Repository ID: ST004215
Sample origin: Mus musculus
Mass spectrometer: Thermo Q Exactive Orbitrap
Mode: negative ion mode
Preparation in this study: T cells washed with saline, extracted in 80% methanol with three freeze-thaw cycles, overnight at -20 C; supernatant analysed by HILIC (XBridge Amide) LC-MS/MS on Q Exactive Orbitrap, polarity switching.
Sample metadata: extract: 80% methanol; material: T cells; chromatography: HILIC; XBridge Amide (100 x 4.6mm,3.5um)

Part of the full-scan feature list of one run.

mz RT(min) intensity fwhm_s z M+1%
157.0142 5.87 2.7e4 13 - -
116.2029 5.89 9.9e4 8 - -
129.0517 5.89 6.3e4 29 - -
119.0312 5.89 5.8e4 14 - -
129.7772 5.89 4.0e4 51 - -
164.0645 5.89 3.7e4 22 - -
78.9861 5.89 2.7e4 15 - -
130.1279 5.92 2.1e5 10 - -
212.0904 5.92 5.8e4 59 - -
142.0411 5.92 4.2e4 39 - -
199.0587 5.92 3.9e4 12 - -
184.0978 5.92 2.8e4 17 - -
176.0387 5.95 1.1e5 19 - -
119.0306 5.95 7.9e4 91 - -
118.0590 5.95 7.5e4 29 - -
129.0508 5.95 7.4e4 69 - -
120.9945 5.95 5.0e4 35 - -
156.9842 5.95 3.9e4 49 - -
115.9418 5.95 3.6e4 15 - -
108.0455 5.95 3.6e4 68 - -
219.0064 5.95 2.8e4 15 - -
144.0747 5.95 2.6e4 15 - -
120.0383 5.98 4.4e5 42 - -
93.0095 5.98 4.5e4 20 - -
130.1078 5.98 4.1e4 56 - -
142.0872 6.01 7.4e4 98 - -
119.0387 6.01 6.4e4 71 - -
94.9807 6.01 4.6e4 44 - -
126.9360 6.01 4.0e4 20 - -
227.0825 6.01 3.6e4 74 - -
129.0936 6.01 3.6e4 46 - -
139.9757 6.01 3.3e4 13 - -
213.1133 6.01 3.1e4 20 - -
282.2518 6.01 2.7e4 25 - -
94.0298 6.01 2.6e4 12 - -
178.0510 6.03 4.4e5 17 - -
200.1404 6.03 5.3e4 66 - -
158.9950 6.03 5.3e4 89 - -
214.0486 6.03 4.1e4 32 - -
124.0512 6.03 3.2e4 56 - -
